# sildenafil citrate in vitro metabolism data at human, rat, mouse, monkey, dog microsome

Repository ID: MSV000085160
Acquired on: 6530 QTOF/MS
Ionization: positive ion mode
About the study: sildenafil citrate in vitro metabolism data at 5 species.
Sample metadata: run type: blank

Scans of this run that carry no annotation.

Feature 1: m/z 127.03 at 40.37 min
LARGE (>50%): 122.96, 101.95
SMALL (<15%): 112.39, 122.71, 110.41, 118.34

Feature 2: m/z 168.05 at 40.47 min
LARGE (>50%): 100.97
MEDIUM (15-50%): 102.96
SMALL (<15%): 112.97, 152.12, 128.53, 130.12, 130.08, 108.24, 153.07, 103.24, 163.42, 168.01, 148.36

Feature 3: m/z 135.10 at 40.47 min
LARGE (>50%): 104.95, 120.08, 101.96
MEDIUM (15-50%): 105.52
SMALL (<15%): 121.41, 106.05, 126.07, 105.58, 122.08

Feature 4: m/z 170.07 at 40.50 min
LARGE (>50%): 102.96, 162.92
MEDIUM (15-50%): 134.91
SMALL (<15%): 148.75, 129.65, 125.94, 148.03, 142.24, 131.39, 163.70, 156.69, 110.93

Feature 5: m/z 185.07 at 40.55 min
LARGE (>50%): 100.96
SMALL (<15%): 124.96, 101.95, 128.96, 102.95, 116.97, 142.93

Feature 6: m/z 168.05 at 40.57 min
LARGE (>50%): 122.96
MEDIUM (15-50%): 120.96, 102.95, 111.08, 119.95, 112.97, 111.11
SMALL (<15%): 100.96, 106.37, 105.03, 159.14, 148.90, 137.95, 101.33

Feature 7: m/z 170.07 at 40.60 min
LARGE (>50%): 101.95, 100.95, 162.92, 102.96
MEDIUM (15-50%): 127.98, 114.92, 104.97, 121.95, 120.98, 101.02
SMALL (<15%): 154.90, 118.53, 126.29, 159.35

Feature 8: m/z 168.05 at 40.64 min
LARGE (>50%): 102.96, 128.97, 109.96
MEDIUM (15-50%): 129.97, 108.96, 130.02
SMALL (<15%): 162.36, 122.56, 163.91, 116.97, 127.34, 152.54

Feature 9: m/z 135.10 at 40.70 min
LARGE (>50%): 105.03
MEDIUM (15-50%): 122.09, 106.06
SMALL (<15%): 104.96, 101.36, 109.08, 100.44, 108.23

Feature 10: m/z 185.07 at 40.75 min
LARGE (>50%): 100.96
MEDIUM (15-50%): 102.93, 101.96
SMALL (<15%): 131.92, 124.96, 120.95, 180.92, 142.94, 156.90, 103.01, 182.91, 101.38, 128.96, 138.82

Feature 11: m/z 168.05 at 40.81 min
LARGE (>50%): 124.96, 160.91, 142.93
MEDIUM (15-50%): 147.59, 133.02, 104.89, 102.68, 143.11, 163.76, 133.11

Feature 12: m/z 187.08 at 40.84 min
LARGE (>50%): 100.96
SMALL (<15%): 102.95, 110.96, 130.96, 103.95, 144.94, 143.61, 125.93, 122.95, 129.96

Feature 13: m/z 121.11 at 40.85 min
LARGE (>50%): 106.07
MEDIUM (15-50%): 108.04, 107.05, 104.04
SMALL (<15%): 121.08, 103.05, 121.34, 106.21, 106.19, 114.90

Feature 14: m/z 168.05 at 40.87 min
LARGE (>50%): 100.95
SMALL (<15%): 164.36, 150.28, 122.52, 131.66, 125.34, 107.11, 101.80, 102.74, 148.76, 102.84, 153.85

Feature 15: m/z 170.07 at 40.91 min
LARGE (>50%): 102.96, 100.11, 127.94
MEDIUM (15-50%): 130.06, 141.93, 112.97, 129.96, 128.07
SMALL (<15%): 146.52, 121.12, 159.83, 128.69, 110.49, 101.44

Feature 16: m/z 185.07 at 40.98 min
LARGE (>50%): 100.96
MEDIUM (15-50%): 101.96, 102.95
SMALL (<15%): 143.98, 128.96, 102.01, 101.13, 102.42, 124.94, 180.88

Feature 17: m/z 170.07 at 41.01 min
LARGE (>50%): 145.97
MEDIUM (15-50%): 121.03, 106.97, 133.61, 141.99, 132.91, 120.96
SMALL (<15%): 118.55, 156.36, 128.21, 130.40, 102.21, 100.43, 136.40

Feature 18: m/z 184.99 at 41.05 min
LARGE (>50%): 100.96
MEDIUM (15-50%): 101.96
SMALL (<15%): 123.08, 102.96, 100.21, 104.96, 141.95, 117.96, 141.50

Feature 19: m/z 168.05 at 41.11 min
LARGE (>50%): 100.94, 132.98, 131.90, 113.11
MEDIUM (15-50%): 161.91, 104.97, 151.91, 101.96, 147.78, 160.85, 115.97, 148.22, 137.14
SMALL (<15%): 141.70

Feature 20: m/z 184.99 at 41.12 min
LARGE (>50%): 100.96
SMALL (<15%): 101.96, 111.92, 128.95, 124.95, 103.95, 110.94, 102.92

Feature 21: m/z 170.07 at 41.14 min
LARGE (>50%): 128.06, 100.93
MEDIUM (15-50%): 144.93, 132.90, 125.93, 113.50, 162.78, 153.63, 162.01, 130.15
SMALL (<15%): 101.34, 128.75, 122.11

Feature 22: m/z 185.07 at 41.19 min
LARGE (>50%): 100.96
MEDIUM (15-50%): 123.94, 102.96, 144.93
SMALL (<15%): 102.93, 104.93, 101.95, 102.89, 108.96, 142.93, 120.97, 101.13, 112.97

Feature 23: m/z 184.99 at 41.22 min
LARGE (>50%): 100.96
MEDIUM (15-50%): 168.93
SMALL (<15%): 162.93, 160.92, 104.93, 102.93, 120.95, 122.97, 101.96, 115.90

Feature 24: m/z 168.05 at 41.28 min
LARGE (>50%): 160.92, 102.95
MEDIUM (15-50%): 123.46, 104.97, 113.96
SMALL (<15%): 153.22, 104.94, 103.15, 122.31, 108.84, 130.52, 144.50, 100.86

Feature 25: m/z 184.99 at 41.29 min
LARGE (>50%): 100.96
MEDIUM (15-50%): 101.96
SMALL (<15%): 102.95, 106.92, 156.08, 104.92, 101.02, 142.94, 143.98

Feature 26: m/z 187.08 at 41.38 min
LARGE (>50%): 100.96
MEDIUM (15-50%): 160.92, 146.07, 142.93, 122.96, 102.96, 113.93, 144.94
SMALL (<15%): 104.93, 162.92, 163.06, 101.28, 126.69, 101.96

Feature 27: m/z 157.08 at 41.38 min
LARGE (>50%): 105.95
MEDIUM (15-50%): 120.94, 100.96, 124.97, 133.90
SMALL (<15%): 123.54, 106.08, 147.47, 141.48

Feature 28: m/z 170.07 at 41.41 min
LARGE (>50%): 102.95, 142.93, 100.97, 131.93, 124.90
MEDIUM (15-50%): 128.06, 133.97, 155.12
SMALL (<15%): 136.49, 109.63, 151.22, 125.84, 120.95, 107.66

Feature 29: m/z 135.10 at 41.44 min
LARGE (>50%): 121.44, 121.09, 101.96
MEDIUM (15-50%): 132.40, 107.32, 131.77

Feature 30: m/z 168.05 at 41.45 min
LARGE (>50%): 131.91, 161.92, 100.96, 117.02
MEDIUM (15-50%): 130.96, 103.02
SMALL (<15%): 147.70, 107.55, 163.63, 158.29, 165.00, 114.81, 152.22, 151.87

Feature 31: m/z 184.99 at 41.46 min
LARGE (>50%): 100.96
MEDIUM (15-50%): 120.96, 148.07
SMALL (<15%): 124.93, 100.11, 142.93, 126.97, 104.93, 184.91, 110.32, 101.96

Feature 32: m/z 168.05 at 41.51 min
LARGE (>50%): 116.95, 101.96
MEDIUM (15-50%): 109.03, 102.95, 104.95, 157.38
SMALL (<15%): 128.37, 101.27, 166.25, 143.27, 108.96, 104.98, 135.36, 105.94

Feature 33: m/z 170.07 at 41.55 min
LARGE (>50%): 100.95, 103.95, 142.93
MEDIUM (15-50%): 114.96, 105.03, 102.96, 144.93, 115.06
SMALL (<15%): 133.52, 165.41, 147.42, 101.99, 109.66, 139.78

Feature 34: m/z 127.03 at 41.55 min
LARGE (>50%): 109.94
MEDIUM (15-50%): 121.44
SMALL (<15%): 111.86, 102.96, 103.75, 110.07, 107.31, 101.13, 106.46

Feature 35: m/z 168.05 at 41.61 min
LARGE (>50%): 102.96, 162.92, 127.96
MEDIUM (15-50%): 126.96, 100.96, 127.99
SMALL (<15%): 146.70, 146.72, 104.93, 112.72, 121.51, 116.50, 155.49, 118.73

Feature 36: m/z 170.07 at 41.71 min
LARGE (>50%): 100.95
MEDIUM (15-50%): 100.34
SMALL (<15%): 103.97, 121.12, 101.01, 105.16, 124.27, 122.96, 126.35, 130.44

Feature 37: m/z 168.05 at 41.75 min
LARGE (>50%): 142.93
MEDIUM (15-50%): 109.93, 103.00, 102.92, 122.76, 143.01
SMALL (<15%): 100.46, 162.95, 141.52, 115.00, 155.38, 124.26, 111.60, 153.78

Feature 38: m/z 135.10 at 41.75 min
LARGE (>50%): 106.07
MEDIUM (15-50%): 102.94
SMALL (<15%): 109.38, 131.15, 115.67, 108.08, 115.63

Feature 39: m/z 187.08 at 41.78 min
LARGE (>50%): 100.96
MEDIUM (15-50%): 128.96, 102.95
SMALL (<15%): 103.95, 101.96, 180.91, 142.94, 104.93, 101.27, 101.08

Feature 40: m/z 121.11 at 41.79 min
LARGE (>50%): 106.06
MEDIUM (15-50%): 103.05

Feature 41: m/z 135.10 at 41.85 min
LARGE (>50%): 104.95
MEDIUM (15-50%): 106.06
SMALL (<15%): 120.12, 102.21, 108.94, 120.86

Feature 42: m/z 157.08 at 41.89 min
LARGE (>50%): 110.94
MEDIUM (15-50%): 115.05, 100.95, 134.90, 125.93, 102.94, 101.98, 154.32
SMALL (<15%): 110.55, 101.01, 101.03, 115.48, 107.74, 121.51

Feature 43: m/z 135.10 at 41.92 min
LARGE (>50%): 121.09, 120.09
MEDIUM (15-50%): 108.08, 107.06, 103.95, 104.97
SMALL (<15%): 109.69, 116.18, 103.98, 102.44, 105.94, 127.67, 120.43, 132.71

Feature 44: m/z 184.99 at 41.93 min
LARGE (>50%): 100.96
MEDIUM (15-50%): 123.93, 102.93
SMALL (<15%): 127.99, 115.04, 131.96, 101.96, 120.95, 112.97, 104.90, 100.10, 123.08, 101.19, 100.89

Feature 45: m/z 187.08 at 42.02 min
LARGE (>50%): 100.96
MEDIUM (15-50%): 102.95
SMALL (<15%): 106.92, 101.95, 103.92, 104.93, 131.96, 101.53, 104.96, 101.08

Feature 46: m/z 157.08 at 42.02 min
LARGE (>50%): 122.95
MEDIUM (15-50%): 154.91, 116.05, 124.04
SMALL (<15%): 124.78, 127.44, 100.81, 156.73, 101.03, 123.09, 123.77, 128.91, 102.13, 152.49

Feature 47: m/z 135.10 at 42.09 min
LARGE (>50%): 103.05
MEDIUM (15-50%): 106.07, 106.77
SMALL (<15%): 112.30, 127.15, 101.81, 120.92, 104.95, 120.29, 131.77, 116.55, 103.11

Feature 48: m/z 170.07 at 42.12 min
LARGE (>50%): 134.90, 100.95
MEDIUM (15-50%): 102.95, 118.01, 128.07, 103.71, 104.91, 160.92, 114.09, 123.78, 128.36
SMALL (<15%): 128.09, 137.81

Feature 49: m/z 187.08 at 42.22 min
LARGE (>50%): 100.96
MEDIUM (15-50%): 102.96
SMALL (<15%): 104.93, 101.96, 101.02, 161.92, 105.03, 120.97, 144.70, 140.92, 144.08, 110.98, 136.23

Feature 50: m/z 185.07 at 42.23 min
LARGE (>50%): 100.96
SMALL (<15%): 120.92, 102.95, 102.08, 101.96, 111.99, 104.93, 136.08, 101.19, 138.96, 128.92, 101.60, 114.95, 101.08

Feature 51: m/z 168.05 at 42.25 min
LARGE (>50%): 102.96
MEDIUM (15-50%): 105.03
SMALL (<15%): 152.06, 112.16, 103.77, 115.48

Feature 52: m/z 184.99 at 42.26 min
LARGE (>50%): 100.96
MEDIUM (15-50%): 119.96
SMALL (<15%): 102.93, 142.93, 104.05, 101.96, 160.92, 117.06, 103.28, 101.83, 111.43, 103.61, 101.18, 102.96

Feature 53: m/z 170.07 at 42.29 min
LARGE (>50%): 131.01, 102.95, 100.96
MEDIUM (15-50%): 129.96, 101.96, 137.90, 133.03
SMALL (<15%): 141.73, 130.26, 141.19, 140.73, 165.50, 162.84, 103.14

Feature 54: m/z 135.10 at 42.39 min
LARGE (>50%): 122.09
SMALL (<15%): 123.80, 104.38, 100.45

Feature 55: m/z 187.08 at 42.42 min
LARGE (>50%): 100.96
MEDIUM (15-50%): 102.95, 109.07
SMALL (<15%): 130.96, 101.96, 108.96, 144.93, 128.96, 170.97, 104.93, 102.00, 104.13, 161.92

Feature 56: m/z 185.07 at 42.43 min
LARGE (>50%): 100.96
MEDIUM (15-50%): 142.92, 102.93, 104.93
SMALL (<15%): 128.06, 127.94, 128.94, 112.91, 105.93, 120.96, 100.06

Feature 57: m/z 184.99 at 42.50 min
LARGE (>50%): 100.96
MEDIUM (15-50%): 102.93, 102.95
SMALL (<15%): 101.96, 122.94, 101.21, 157.01, 120.94, 166.92, 129.92, 101.86, 157.06, 104.97, 101.09

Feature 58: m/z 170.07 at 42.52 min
LARGE (>50%): 141.93, 104.97
MEDIUM (15-50%): 102.95, 162.16, 102.76, 100.95, 142.07
SMALL (<15%): 164.97, 106.22, 123.67, 145.67, 151.34, 153.84, 143.99

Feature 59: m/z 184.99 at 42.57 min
LARGE (>50%): 100.96
SMALL (<15%): 120.96, 112.97, 102.93, 102.95, 104.92, 136.91, 130.98, 109.07, 102.02

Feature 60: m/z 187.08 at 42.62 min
LARGE (>50%): 100.96
MEDIUM (15-50%): 102.95, 101.96, 160.93
SMALL (<15%): 122.96, 125.95, 104.92, 154.88, 129.96, 108.96, 103.27, 140.93, 182.20, 103.00
